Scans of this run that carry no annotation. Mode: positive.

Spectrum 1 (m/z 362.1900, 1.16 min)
> 102.0558: 274
> 112.0734: 310
> 132.0991: 277
> 136.0391: 460
> 137.0452: 202
> 140.0699: 999
> 141.0681: 399
> 146.0229: 383
> 164.0339: 916
> 167.0792: 205
> 182.0472: 312
> 185.0904: 457
> 187.1470: 250
> 188.0700: 268
> 197.1238: 228
> 203.0998: 387
> 213.0874: 356
> 215.1359: 253
> 299.0664: 271
> 327.0589: 601
> 343.1228: 221
> 345.0700: 360

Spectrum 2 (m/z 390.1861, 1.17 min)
> 102.0550: 917
> 122.0625: 269
> 129.0668: 322
> 132.1005: 982
> 147.0784: 499
> 156.0096: 339
> 159.0853: 301
> 166.0455: 377
> 167.0811: 999
> 189.1246: 271
> 195.0744: 582
> 197.1269: 614
> 198.1314: 286
> 209.0926: 303
> 212.1038: 551
> 213.0868: 692
> 231.0948: 925
> 241.0815: 431
> 243.1339: 734
> 309.1615: 334
> 352.0632: 305
> 370.0718: 572

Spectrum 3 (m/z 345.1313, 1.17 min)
> 132.0440: 719
> 136.0731: 398
> 155.0829: 362
> 183.1121: 349
> 194.0653: 263
> 242.0904: 379
> 257.1012: 459
> 259.1202: 909
> 263.0459: 404
> 263.0764: 265
> 284.1131: 797
> 292.0497: 263
> 302.1216: 507
> 307.0685: 519
> 308.0725: 406
> 309.0504: 366
> 325.0833: 540
> 326.0852: 387
> 327.0597: 360
> 327.1198: 999
> 328.1280: 381
> 345.1273: 860

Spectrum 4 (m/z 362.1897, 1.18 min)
> 102.0529: 269
> 108.0440: 284
> 120.0824: 259
> 136.0399: 726
> 140.0700: 977
> 146.0235: 561
> 158.0803: 549
> 164.0336: 707
> 168.0658: 539
> 182.0432: 524
> 185.0898: 306
> 187.1058: 460
> 187.1421: 288
> 197.1275: 312
> 203.1003: 999
> 220.1176: 292
> 281.0598: 372
> 324.0694: 397
> 327.0599: 806
> 329.1201: 331
> 343.1298: 273
> 345.0702: 738

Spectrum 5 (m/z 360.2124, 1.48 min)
> 95.0537: 156
> 118.0274: 164
> 136.0387: 245
> 140.0673: 237
> 146.0233: 249
> 164.0338: 490
> 182.0413: 242
> 196.0591: 129
> 199.1793: 196
> 220.1194: 146
> 249.0621: 267
> 277.0605: 486
> 281.0539: 131
> 305.0547: 999
> 306.0547: 223
> 313.2051: 129
> 323.0662: 549
> 324.0655: 338
> 325.0842: 149
> 341.0761: 280
> 341.1212: 138
> 345.0690: 131

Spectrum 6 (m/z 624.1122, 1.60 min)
> 385.0706: 77
> 403.0777: 34
> 429.0603: 41
> 447.0700: 47
> 455.9848: 33
> 475.9923: 35
> 477.9870: 45
> 540.0048: 123
> 558.0163: 37
> 622.0280: 999

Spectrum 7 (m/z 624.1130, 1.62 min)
> 208.0268: 47
> 252.0179: 36
> 270.0273: 40
> 331.9508: 37
> 367.0575: 34
> 385.0698: 87
> 393.9698: 33
> 403.0803: 48
> 413.9737: 36
> 429.0578: 45
> 447.0679: 68
> 455.9838: 37
> 475.9941: 30
> 477.9900: 79
> 540.0050: 157
> 558.0159: 46
> 622.0284: 999

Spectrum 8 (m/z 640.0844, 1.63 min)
> 134.0605: 50
> 178.0505: 85
> 196.0582: 89
> 205.9895: 55
> 249.9792: 55
> 251.9787: 38
> 267.9896: 93
> 269.9880: 71
> 381.0382: 102
> 383.0318: 817
> 384.0341: 207
> 401.0419: 191
> 409.0155: 86
> 425.0222: 47
> 426.0211: 51
> 427.0219: 718
> 428.0217: 149
> 444.0229: 110
> 445.0312: 999
> 446.0345: 232
> 447.0366: 47
> 463.0409: 107

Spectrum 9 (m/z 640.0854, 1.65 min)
> 178.0495: 72
> 196.0603: 37
> 249.9788: 96
> 267.9893: 144
> 269.9905: 35
> 374.0602: 38
> 381.0352: 62
> 383.0313: 879
> 384.0362: 189
> 399.0411: 40
> 400.0370: 35
> 401.0416: 235
> 409.0103: 44
> 425.0222: 39
> 427.0203: 638
> 428.0232: 149
> 443.0381: 101
> 444.0247: 133
> 445.0322: 999
> 446.0335: 238
> 447.0362: 46
> 463.0430: 55

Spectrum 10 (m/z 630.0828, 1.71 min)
> 136.0394: 138
> 178.0505: 481
> 196.0580: 999
> 197.0630: 145
> 240.0232: 303
> 274.0229: 198
> 371.0819: 134
> 389.0902: 188
> 395.9882: 125
> 407.0489: 130
> 409.0500: 139
> 413.0131: 173
> 415.0699: 788
> 416.0748: 447
> 417.0679: 122
> 435.0717: 124
> 435.1836: 265
> 453.0423: 198
> 481.9640: 135
> 482.9776: 384
> 483.9836: 212
> 500.9928: 154

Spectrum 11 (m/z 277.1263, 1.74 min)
> 149.0228: 143
> 159.0904: 130
> 172.0770: 111
> 184.0706: 141
> 186.0924: 137
> 202.0847: 227
> 214.0810: 153
> 216.1020: 160
> 218.0825: 127
> 219.0840: 251
> 220.0861: 103
> 231.1138: 130
> 232.0983: 111
> 233.1003: 204
> 234.1275: 120
> 247.0806: 147
> 257.0924: 114
> 258.0771: 119
> 261.0965: 999
> 262.1038: 458
> 263.1063: 155
> 277.1272: 198

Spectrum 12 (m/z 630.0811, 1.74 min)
> 178.0498: 400
> 196.0602: 999
> 197.0637: 276
> 197.0986: 171
> 198.0625: 179
> 240.0233: 620
> 335.0422: 155
> 349.0404: 167
> 391.0791: 147
> 409.0529: 302
> 415.0704: 756
> 415.2329: 137
> 416.0747: 210
> 417.0687: 186
> 435.0795: 161
> 452.0652: 152
> 453.0394: 212
> 456.9921: 266
> 464.9521: 209
> 482.9777: 526
> 483.9801: 156
> 500.9880: 307

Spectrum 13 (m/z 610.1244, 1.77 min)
> 151.0850: 98
> 201.1883: 97
> 218.0412: 975
> 229.1513: 233
> 236.0465: 116
> 303.0972: 117
> 315.1546: 138
> 327.0894: 128
> 329.0729: 98
> 341.0834: 94
> 347.0797: 182
> 371.0811: 193
> 372.1212: 117
> 389.0938: 236
> 390.0962: 123
> 413.0870: 130
> 415.0705: 999
> 416.0712: 306
> 428.1433: 112
> 429.1845: 92
> 431.1011: 92
> 432.0896: 149

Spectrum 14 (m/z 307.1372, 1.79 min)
> 108.0450: 110
> 127.0861: 103
> 129.0244: 174
> 134.0591: 999
> 135.0614: 150
> 136.0368: 228
> 152.0695: 628
> 153.0724: 148
> 184.1318: 276
> 196.0050: 95
> 196.0578: 122
> 205.9900: 117
> 208.0311: 132
> 213.0583: 121
> 228.1028: 113
> 231.0845: 96
> 243.0852: 279
> 259.0812: 448
> 274.1028: 188
> 275.0917: 153
> 288.1253: 142
> 289.1253: 97

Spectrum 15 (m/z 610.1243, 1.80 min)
> 104.0597: 84
> 178.0490: 136
> 196.0607: 188
> 218.0413: 615
> 219.0484: 127
> 229.1539: 344
> 297.0540: 91
> 319.1500: 85
> 321.1089: 138
> 345.0985: 289
> 347.0802: 121
> 369.0891: 91
> 371.0829: 257
> 387.1061: 168
> 389.0910: 285
> 390.0927: 117
> 412.0876: 88
> 413.0777: 89
> 415.0744: 999
> 416.0755: 139
> 431.0981: 91
> 433.0979: 108

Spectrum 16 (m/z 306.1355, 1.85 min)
> 134.0596: 999
> 135.0676: 146
> 136.0365: 163
> 152.0713: 696
> 153.0735: 221
> 156.0788: 134
> 161.0981: 139
> 164.0290: 127
> 166.0853: 148
> 166.1243: 139
> 184.1316: 324
> 196.0563: 127
> 205.9889: 131
> 208.1286: 128
> 228.1035: 135
> 259.0807: 144
> 268.0583: 175
> 269.0627: 130
> 273.0965: 128
> 286.0645: 295
> 287.1028: 329
> 288.1209: 239

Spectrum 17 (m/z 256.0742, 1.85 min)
> 108.0447: 278
> 136.0388: 738
> 137.0239: 38
> 137.0416: 88
> 148.0399: 50
> 150.0555: 59
> 152.0694: 80
> 156.0109: 32
> 160.0379: 68
> 161.0392: 34
> 167.0847: 50
> 178.0490: 999
> 179.0522: 104
> 180.0609: 33
> 196.0596: 351
> 197.0630: 147
> 208.0238: 48

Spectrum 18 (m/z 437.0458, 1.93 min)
> 102.0519: 62
> 134.0958: 364
> 135.0939: 54
> 136.0391: 60
> 142.0483: 57
> 156.0108: 85
> 159.0914: 67
> 160.0741: 57
> 178.0486: 188
> 190.0477: 54
> 194.0800: 79
> 195.0703: 64
> 196.0563: 77
> 197.1273: 350
> 199.1807: 64
> 200.0703: 69
> 239.0935: 54
> 241.0705: 55
> 241.1180: 70
> 245.0969: 62
> 245.1853: 999
> 415.0612: 63

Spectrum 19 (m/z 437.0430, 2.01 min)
> 130.0674: 69
> 132.0999: 124
> 134.0952: 135
> 135.0305: 56
> 136.0358: 112
> 151.1255: 57
> 178.0478: 137
> 180.1009: 61
> 194.0803: 62
> 196.0570: 84
> 197.1284: 209
> 198.1327: 62
> 199.1759: 80
> 217.0660: 57
> 222.0731: 53
> 240.0852: 71
> 241.1143: 80
> 245.1844: 999
> 268.0718: 55
> 289.1170: 62
> 299.1013: 59
> 435.1831: 101

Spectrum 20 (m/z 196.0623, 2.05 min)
> 108.0445: 796
> 109.0472: 66
> 110.0589: 48
> 136.0390: 999
> 137.0413: 93
> 150.0535: 57
> 178.0490: 393
> 179.0520: 44

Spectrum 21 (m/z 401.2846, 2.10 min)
> 121.0277: 106
> 157.1078: 174
> 162.0517: 352
> 178.0493: 180
> 187.1040: 177
> 188.0298: 129
> 196.0563: 259
> 225.1698: 403
> 229.1554: 214
> 245.1848: 146
> 255.0293: 133
> 271.1732: 135
> 288.1997: 223
> 303.0735: 159
> 321.0876: 109
> 347.0629: 821
> 365.0734: 999
> 366.0786: 203
> 383.0864: 499
> 384.0916: 146
> 384.2514: 214
> 401.2844: 322

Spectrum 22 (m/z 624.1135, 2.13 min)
> 208.0279: 36
> 270.0289: 50
> 367.0587: 32
> 385.0702: 118
> 393.9690: 54
> 403.0803: 65
> 413.9742: 32
> 429.0620: 39
> 447.0700: 83
> 477.9881: 73
> 540.0051: 136
> 558.0150: 41
> 622.0287: 999

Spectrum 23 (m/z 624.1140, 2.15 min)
> 208.0282: 35
> 252.0180: 36
> 270.0279: 37
> 331.9529: 34
> 385.0698: 106
> 386.0703: 31
> 393.9702: 33
> 403.0786: 46
> 413.9767: 30
> 429.0594: 46
> 447.0696: 62
> 455.9857: 41
> 475.9929: 42
> 477.9879: 53
> 540.0057: 142
> 541.0093: 36
> 558.0157: 42
> 622.0291: 999

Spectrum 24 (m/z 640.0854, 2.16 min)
> 134.0598: 82
> 178.0504: 87
> 196.0602: 82
> 249.9793: 50
> 251.9804: 77
> 267.9900: 137
> 381.0379: 61
> 383.0316: 902
> 384.0358: 206
> 385.0312: 71
> 401.0445: 138
> 402.0490: 49
> 425.0263: 51
> 427.0226: 599
> 428.0242: 190
> 443.0381: 81
> 444.0232: 120
> 445.0314: 999
> 446.0359: 208
> 447.0380: 50
> 463.0440: 46
> 464.0467: 49

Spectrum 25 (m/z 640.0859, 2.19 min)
> 134.0584: 138
> 160.0371: 55
> 178.0496: 53
> 196.0612: 58
> 249.9791: 73
> 251.9787: 52
> 267.9893: 129
> 269.9886: 69
> 381.0371: 113
> 383.0319: 906
> 384.0340: 286
> 401.0426: 240
> 403.0219: 51
> 409.0090: 53
> 425.0217: 56
> 427.0213: 630
> 428.0213: 143
> 444.0251: 109
> 445.0313: 999
> 446.0350: 267
> 447.0391: 63
> 463.0412: 100

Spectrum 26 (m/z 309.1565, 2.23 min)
> 129.0257: 426
> 136.0405: 221
> 141.0709: 117
> 151.0383: 252
> 173.0502: 137
> 178.0490: 201
> 181.0482: 873
> 182.0524: 172
> 188.0452: 188
> 189.0723: 172
> 190.0158: 167
> 208.0286: 198
> 225.0753: 695
> 226.0379: 115
> 231.0637: 358
> 242.0572: 188
> 259.0208: 134
> 260.0668: 258
> 261.0697: 169
> 275.0908: 999
> 276.0955: 193
> 280.1249: 150

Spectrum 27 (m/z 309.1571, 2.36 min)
> 129.0254: 473
> 146.0345: 98
> 151.0380: 267
> 153.0540: 58
> 169.0518: 54
> 173.0509: 201
> 181.0492: 840
> 182.0511: 61
> 188.0468: 101
> 214.0662: 62
> 225.0757: 697
> 226.0781: 81
> 231.0645: 430
> 232.0677: 83
> 242.0560: 120
> 260.0666: 223
> 261.0733: 54
> 263.0688: 63
> 275.0565: 74
> 275.0911: 999
> 276.0942: 120
> 280.1212: 96

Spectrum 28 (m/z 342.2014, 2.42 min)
> 134.0586: 132
> 141.1008: 93
> 148.0377: 171
> 155.1189: 102
> 156.1012: 89
> 166.0482: 119
> 166.0826: 92
> 169.0954: 86
> 178.0480: 97
> 180.1366: 81
> 186.1229: 143
> 196.0578: 83
> 198.0197: 84
> 200.1403: 172
> 201.1247: 295
> 263.0784: 134
> 264.0860: 89
> 279.0742: 267
> 307.0699: 999
> 308.0728: 288
> 325.0823: 367
> 326.0875: 103

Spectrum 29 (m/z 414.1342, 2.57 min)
> 116.0725: 42
> 136.0748: 48
> 138.0889: 64
> 150.0607: 41
> 159.0837: 38
> 186.0887: 62
> 199.0832: 45
> 200.0926: 999
> 200.1328: 41
> 201.0964: 238
> 202.1049: 45
> 213.1201: 39
> 215.0996: 39
> 215.1324: 45
> 216.1124: 86
> 229.1557: 42
> 230.1543: 38
> 240.1382: 39
> 275.1307: 41
> 395.1332: 58
> 396.1350: 44
> 414.1345: 521

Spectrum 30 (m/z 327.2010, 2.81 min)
> 129.1007: 652
> 135.0570: 393
> 136.0735: 367
> 149.0688: 473
> 161.0699: 426
> 165.0650: 368
> 170.1170: 999
> 171.0924: 363
> 176.0944: 447
> 181.0890: 458
> 185.1608: 535
> 187.0869: 446
> 189.1044: 434
> 195.0737: 444
> 205.0957: 413
> 207.0750: 435
> 207.1125: 346
> 211.0697: 579
> 233.0898: 857
> 235.1095: 368
> 253.1170: 331
> 279.0965: 882

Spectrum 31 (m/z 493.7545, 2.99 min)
> 120.0809: 632
> 136.0755: 647
> 156.0098: 484
> 156.0798: 662
> 158.0998: 500
> 166.0507: 999
> 171.1124: 492
> 183.1108: 459
> 187.1068: 644
> 189.0620: 455
> 196.0597: 511
> 202.0797: 514
> 215.1373: 566
> 230.0787: 581
> 255.1054: 603
> 256.0760: 636
> 289.1171: 444
> 291.1064: 455
> 301.0793: 448
> 305.0865: 459
> 459.1216: 984
> 477.1336: 814

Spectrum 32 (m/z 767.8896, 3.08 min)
> 129.1020: 130
> 198.1236: 33
> 216.1329: 143
> 246.1809: 44
> 333.2132: 72
> 360.1626: 36
> 374.1782: 65
> 392.1908: 999
> 393.1940: 276
> 394.1968: 42
> 485.3089: 36
> 503.3166: 590
> 504.3226: 167

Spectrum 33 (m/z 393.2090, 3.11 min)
> 120.0797: 60
> 136.0754: 40
> 183.1114: 31
> 201.1234: 25
> 204.0872: 16
> 216.0872: 351
> 217.0927: 44
> 230.1014: 45
> 231.1093: 15
> 240.0880: 201
> 241.0920: 23
> 246.0961: 49
> 249.1233: 17
> 258.0956: 19
> 268.0815: 24
> 272.1133: 23
> 283.0962: 18
> 300.1086: 209
> 301.1086: 32
> 311.0862: 17
> 315.1204: 15
> 393.2094: 999

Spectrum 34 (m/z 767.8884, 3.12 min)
> 111.0449: 57
> 129.1032: 200
> 136.0745: 52
> 171.1132: 53
> 216.1349: 171
> 223.1057: 73
> 232.1162: 56
> 246.1789: 86
> 276.1423: 51
> 284.1141: 57
> 325.0719: 53
> 333.2094: 73
> 355.1347: 59
> 360.1622: 51
> 368.2187: 54
> 374.1841: 56
> 386.2398: 77
> 392.1918: 999
> 393.1931: 74
> 503.3163: 542
> 504.3210: 194
> 505.3276: 54

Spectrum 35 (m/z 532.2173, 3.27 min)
> 231.0638: 51
> 265.0846: 73
> 275.0901: 139
> 293.0803: 52
> 297.1120: 72
> 325.1051: 72
> 342.1097: 60
> 473.1435: 999
> 474.1462: 291
> 475.1485: 40
> 532.2183: 83

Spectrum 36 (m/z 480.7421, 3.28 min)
> 110.0722: 336
> 120.0785: 473
> 129.1034: 318
> 135.0418: 244
> 147.0454: 242
> 156.0107: 336
> 156.0739: 244
> 159.0893: 491
> 175.0751: 250
> 177.1053: 298
> 185.0992: 254
> 215.1381: 999
> 216.1418: 375
> 223.1511: 293
> 230.1275: 437
> 249.1218: 310
> 251.1496: 430
> 267.1356: 282
> 284.1346: 240
> 286.1576: 274
> 461.1043: 310
> 479.2126: 276

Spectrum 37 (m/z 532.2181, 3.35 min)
> 231.0643: 36
> 265.0851: 54
> 275.0911: 149
> 293.0805: 47
> 297.1111: 64
> 325.1060: 60
> 342.1097: 59
> 473.1446: 999
> 474.1475: 228
> 475.1495: 44
> 532.2175: 81

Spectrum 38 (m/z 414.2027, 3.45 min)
> 108.0436: 42
> 120.0798: 31
> 124.0752: 62
> 138.0910: 472
> 139.0938: 32
> 168.0649: 92
> 200.0700: 213
> 218.0808: 53
> 255.1121: 209
> 256.1166: 30
> 260.0915: 318
> 261.0947: 68
> 273.1233: 999
> 274.1250: 145
> 275.1038: 34
> 277.1175: 187

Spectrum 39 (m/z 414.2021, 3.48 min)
> 120.0804: 55
> 124.0752: 101
> 138.0910: 380
> 168.0640: 44
> 200.0703: 429
> 201.0743: 64
> 214.0833: 47
> 218.0806: 249
> 219.0852: 34
> 227.1172: 37
> 255.1130: 225
> 256.1135: 59
> 260.0904: 322
> 261.0944: 58
> 273.1232: 999
> 274.1243: 138
> 275.1022: 42
> 277.1190: 139
> 278.1187: 32
> 282.1014: 61
> 377.0774: 82
> 395.0851: 48

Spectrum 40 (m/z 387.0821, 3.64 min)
> 235.0494: 74
> 263.0448: 307
> 264.0486: 77
> 291.0399: 642
> 292.0428: 132
> 309.0504: 999
> 310.0536: 152
> 349.0823: 32
> 353.0600: 58
> 371.0706: 36

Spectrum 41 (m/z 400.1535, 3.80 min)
> 103.0870: 46
> 119.0733: 75
> 120.0792: 49
> 132.0798: 78
> 146.0589: 66
> 148.0763: 62
> 161.0831: 999
> 162.0867: 85
> 174.0907: 64
> 178.0851: 42
> 190.0842: 64
> 192.1015: 45
> 193.0723: 91
> 208.0961: 116
> 234.1120: 612
> 235.1157: 102
> 250.1067: 803
> 251.1103: 112
> 298.0742: 207
> 299.0779: 50
> 363.0953: 79
> 400.1487: 42

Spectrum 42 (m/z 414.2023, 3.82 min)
> 108.0440: 44
> 124.0749: 70
> 138.0914: 478
> 139.0936: 33
> 168.0647: 141
> 200.0699: 143
> 227.1164: 39
> 255.1131: 223
> 256.1121: 45
> 260.0916: 355
> 261.0949: 46
> 273.1234: 999
> 274.1246: 174
> 275.1047: 35
> 277.1181: 224

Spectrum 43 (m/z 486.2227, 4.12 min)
> 124.0758: 49
> 138.0909: 76
> 168.0650: 48
> 196.0966: 31
> 281.0912: 49
> 299.1021: 729
> 300.1039: 133
> 317.1129: 999
> 318.1151: 236
> 319.1191: 40
> 331.1276: 77
> 349.1386: 123

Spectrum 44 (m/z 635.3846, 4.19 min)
> 120.0828: 287
> 133.0858: 999
> 159.0900: 170
> 177.1114: 349
> 180.1014: 226
> 183.1160: 252
> 186.1231: 183
> 203.0688: 156
> 221.1362: 166
> 229.1521: 216
> 243.1363: 182
> 244.1364: 167
> 251.1030: 205
> 273.1324: 154
> 279.1329: 163
> 288.0865: 167
> 302.1454: 154
> 306.1325: 160
> 329.1359: 158
> 331.1321: 200
> 333.1337: 171
> 452.2226: 310

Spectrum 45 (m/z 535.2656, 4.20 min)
> 120.0819: 84
> 129.1016: 84
> 136.0758: 134
> 143.1167: 98
> 156.0102: 93
> 166.0882: 79
> 180.1011: 101
> 243.0869: 250
> 244.0902: 91
> 245.1032: 454
> 246.1099: 81
> 282.1078: 85
> 300.1240: 149
> 366.1918: 157
> 410.1811: 536
> 411.1824: 148
> 414.1730: 71
> 501.1288: 999
> 502.1312: 324
> 519.1395: 761
> 520.1423: 315
> 535.2661: 144

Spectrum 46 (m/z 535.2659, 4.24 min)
> 122.0964: 56
> 166.0857: 74
> 180.1002: 83
> 243.0874: 441
> 244.0913: 77
> 245.1033: 581
> 246.1060: 107
> 282.1100: 76
> 300.1224: 200
> 301.1263: 97
> 366.1899: 151
> 367.1939: 75
> 377.1261: 68
> 410.1809: 999
> 411.1828: 231
> 414.1797: 66
> 501.1291: 721
> 502.1319: 182
> 519.1396: 920
> 520.1400: 204
> 521.1440: 58
> 535.2658: 167

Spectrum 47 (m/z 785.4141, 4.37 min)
> 133.0847: 12
> 136.0743: 8
> 155.0735: 12
> 156.0737: 7
> 166.0515: 6
> 204.0886: 5
> 205.0942: 6
> 215.1383: 8
> 217.1087: 8
> 221.1367: 9
> 222.0712: 5
> 229.1503: 8
> 231.1200: 6
> 303.1424: 6
> 357.1679: 6
> 378.1579: 5
> 438.1614: 9
> 451.1955: 6
> 494.2146: 6
> 523.2619: 6
> 783.3948: 6
> 785.4138: 999

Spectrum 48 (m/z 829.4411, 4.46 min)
> 125.0598: 6
> 133.0848: 24
> 136.0723: 6
> 155.0698: 11
> 156.0746: 7
> 159.0659: 8
> 177.1083: 9
> 178.1138: 7
> 187.1073: 6
> 187.1453: 7
> 191.0799: 7
> 205.1055: 10
> 230.0468: 7
> 275.0898: 6
> 317.1091: 6
> 334.1228: 7
> 371.2299: 8
> 401.2018: 6
> 416.2102: 8
> 462.2265: 6
> 484.2809: 9
> 829.4414: 999

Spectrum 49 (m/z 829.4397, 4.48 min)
> 133.0851: 26
> 155.0678: 14
> 157.1304: 14
> 166.0849: 14
> 173.0802: 15
> 177.1088: 20
> 182.0814: 14
> 215.1388: 16
> 225.0895: 12
> 229.1604: 15
> 240.1351: 13
> 274.0656: 13
> 275.0938: 12
> 299.1668: 13
> 303.1688: 14
> 337.1324: 12
> 359.1674: 12
> 439.1788: 13
> 669.3790: 12
> 809.4753: 16
> 827.3473: 12
> 829.4405: 999

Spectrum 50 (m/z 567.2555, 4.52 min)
> 120.0797: 64
> 129.1027: 38
> 136.0765: 40
> 159.0921: 45
> 180.0995: 39
> 187.1072: 108
> 215.1372: 52
> 229.1529: 55
> 277.1175: 60
> 338.1598: 81
> 387.1662: 46
> 396.1646: 112
> 404.1694: 53
> 424.1631: 90
> 440.1908: 212
> 441.1958: 50
> 442.1716: 999
> 443.1745: 304
> 444.1778: 78
> 564.7930: 66
> 565.2749: 55
> 567.2541: 384

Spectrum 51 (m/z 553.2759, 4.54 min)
> 107.0495: 46
> 156.0146: 50
> 159.0920: 51
> 173.0800: 78
> 180.1016: 82
> 201.1203: 51
> 229.1526: 55
> 338.1615: 158
> 364.1755: 151
> 365.1757: 77
> 408.1640: 65
> 410.1819: 108
> 411.1694: 65
> 426.1763: 389
> 427.1807: 143
> 428.1918: 999
> 429.1930: 321
> 430.1930: 62
> 516.1401: 109
> 535.2595: 52
> 551.2626: 114
> 553.2756: 238

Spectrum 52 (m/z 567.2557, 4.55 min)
> 120.0793: 77
> 129.1029: 68
> 156.0117: 73
> 180.1022: 121
> 187.1050: 71
> 229.1569: 63
> 258.0388: 98
> 276.0497: 70
> 338.1592: 61
> 393.2074: 123
> 396.1669: 167
> 397.1695: 64
> 422.1796: 76
> 424.1590: 91
> 425.1494: 72
> 440.1914: 172
> 441.1921: 80
> 442.1717: 999
> 443.1782: 194
> 564.2855: 126
> 564.7900: 107
> 567.2546: 345

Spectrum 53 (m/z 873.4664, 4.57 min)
> 120.0791: 23
> 135.0500: 17
> 136.0747: 41
> 139.0642: 25
> 155.0685: 45
> 213.1243: 18
> 244.1330: 19
> 247.1282: 17
> 267.1230: 19
> 279.1298: 16
> 302.1532: 25
> 365.1805: 24
> 400.1710: 18
> 408.1631: 20
> 436.1122: 35
> 439.1873: 19
> 453.3293: 22
> 463.1369: 21
> 519.2446: 18
> 683.2651: 21
> 692.2731: 20
> 873.4675: 999

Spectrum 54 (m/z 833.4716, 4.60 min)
> 120.0802: 42
> 155.0703: 30
> 159.0633: 26
> 207.1091: 35
> 229.1569: 46
> 245.0641: 30
> 258.1222: 27
> 273.1272: 33
> 287.0609: 29
> 298.1346: 32
> 317.1129: 26
> 330.1206: 29
> 368.1685: 32
> 412.2335: 40
> 431.2155: 27
> 436.1117: 55
> 438.1755: 28
> 558.2258: 28
> 701.3411: 32
> 829.4380: 42
> 831.3851: 35
> 833.4709: 999

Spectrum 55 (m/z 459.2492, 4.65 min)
> 101.0694: 48
> 108.0439: 88
> 136.0748: 223
> 156.0108: 455
> 157.0133: 36
> 164.0702: 999
> 165.0732: 135
> 180.1017: 43
> 182.0807: 429
> 183.0839: 90
> 253.0612: 52
> 256.0729: 40
> 270.0874: 81
> 271.0742: 39
> 287.0896: 75
> 288.0969: 318
> 289.0989: 69
> 306.1065: 191
> 401.0909: 42
> 419.1010: 43
> 443.1017: 263
> 444.1025: 60

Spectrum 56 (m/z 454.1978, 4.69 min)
> 164.0700: 43
> 166.0858: 56
> 197.1066: 30
> 255.1120: 61
> 311.1028: 973
> 312.1092: 719
> 313.1132: 125
> 329.1133: 788
> 330.1204: 999
> 331.1236: 165
> 436.1865: 60
> 454.1980: 178

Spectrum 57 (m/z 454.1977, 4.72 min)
> 166.0860: 55
> 197.1059: 35
> 255.1127: 57
> 283.1057: 38
> 311.1027: 999
> 312.1099: 622
> 313.1127: 120
> 329.1127: 605
> 330.1204: 782
> 331.1235: 137
> 436.1866: 60
> 454.1960: 142

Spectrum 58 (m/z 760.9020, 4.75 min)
> 129.1013: 136
> 173.0917: 226
> 173.1275: 124
> 200.1024: 89
> 201.1230: 999
> 202.1253: 100
> 217.0812: 121
> 219.1335: 719
> 220.1362: 83
> 229.1187: 358
> 270.1068: 100
> 272.1593: 168
> 290.1718: 84
> 300.1649: 91
> 344.1449: 237
> 445.1902: 130
> 498.2164: 137
> 516.2262: 142
> 546.2933: 93
> 587.2678: 108
> 616.3163: 98
> 645.3719: 176

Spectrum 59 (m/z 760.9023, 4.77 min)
> 129.0658: 136
> 129.1025: 111
> 145.0978: 183
> 173.0916: 285
> 173.1282: 200
> 200.1023: 106
> 201.1230: 999
> 217.0809: 98
> 219.1333: 683
> 220.1384: 107
> 229.1193: 276
> 257.1247: 115
> 272.1584: 228
> 290.1685: 95
> 301.1511: 144
> 344.1449: 124
> 445.1938: 150
> 498.2173: 115
> 516.2275: 93
> 580.8019: 122
> 616.3214: 136
> 716.4114: 100

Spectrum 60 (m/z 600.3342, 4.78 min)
> 111.0425: 145
> 133.0852: 999
> 136.0749: 147
> 137.0594: 161
> 155.0705: 134
> 166.0873: 224
> 177.1112: 264
> 180.1012: 261
> 217.1028: 237
> 243.1202: 267
> 261.1292: 406
> 305.1575: 563
> 307.1273: 165
> 331.1710: 158
> 349.1827: 445
> 393.2086: 500
> 419.2270: 152
> 437.2348: 679
> 438.2370: 168
> 439.1750: 193
> 481.2623: 327
> 525.2863: 153

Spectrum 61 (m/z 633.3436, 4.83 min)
> 111.0450: 33
> 133.0853: 108
> 137.0598: 33
> 148.0764: 31
> 166.0852: 49
> 177.1124: 57
> 261.1302: 48
> 287.1495: 33
> 301.1525: 53
> 305.1578: 59
> 343.1640: 200
> 344.1688: 44
> 349.1818: 82
> 393.2087: 45
> 437.2346: 60
> 481.2599: 98
> 525.2877: 33
> 630.3303: 277
> 630.8304: 325
> 631.3322: 178
> 631.8321: 75
> 633.3383: 999

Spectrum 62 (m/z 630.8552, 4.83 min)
> 111.0439: 209
> 133.0864: 999
> 137.0597: 159
> 155.0695: 262
> 177.1118: 368
> 217.1047: 334
> 221.1357: 163
> 243.1220: 286
> 261.1295: 272
> 277.0962: 294
> 287.1445: 203
> 305.1567: 525
> 343.1633: 356
> 349.1824: 477
> 350.1843: 155
> 393.2092: 548
> 394.2116: 186
> 437.2341: 622
> 481.2632: 419
> 525.2858: 306
> 608.3198: 163
> 608.8158: 163

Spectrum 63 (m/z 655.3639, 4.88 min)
> 111.0440: 23
> 133.0868: 122
> 155.0717: 20
> 177.1118: 50
> 261.1311: 41
> 305.1581: 32
> 329.1123: 31
> 330.1215: 65
> 331.1737: 20
> 349.1849: 48
> 393.2109: 57
> 437.2386: 68
> 438.2421: 21
> 454.2001: 62
> 455.2035: 42
> 481.2661: 50
> 525.2892: 28
> 652.3480: 321
> 652.8477: 289
> 653.3478: 144
> 653.8520: 33
> 655.3556: 999

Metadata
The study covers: Homo sapiens, Rattus norvegicus
MS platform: maXis
Preparation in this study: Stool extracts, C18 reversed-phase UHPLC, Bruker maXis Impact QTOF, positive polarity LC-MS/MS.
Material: stool
Method: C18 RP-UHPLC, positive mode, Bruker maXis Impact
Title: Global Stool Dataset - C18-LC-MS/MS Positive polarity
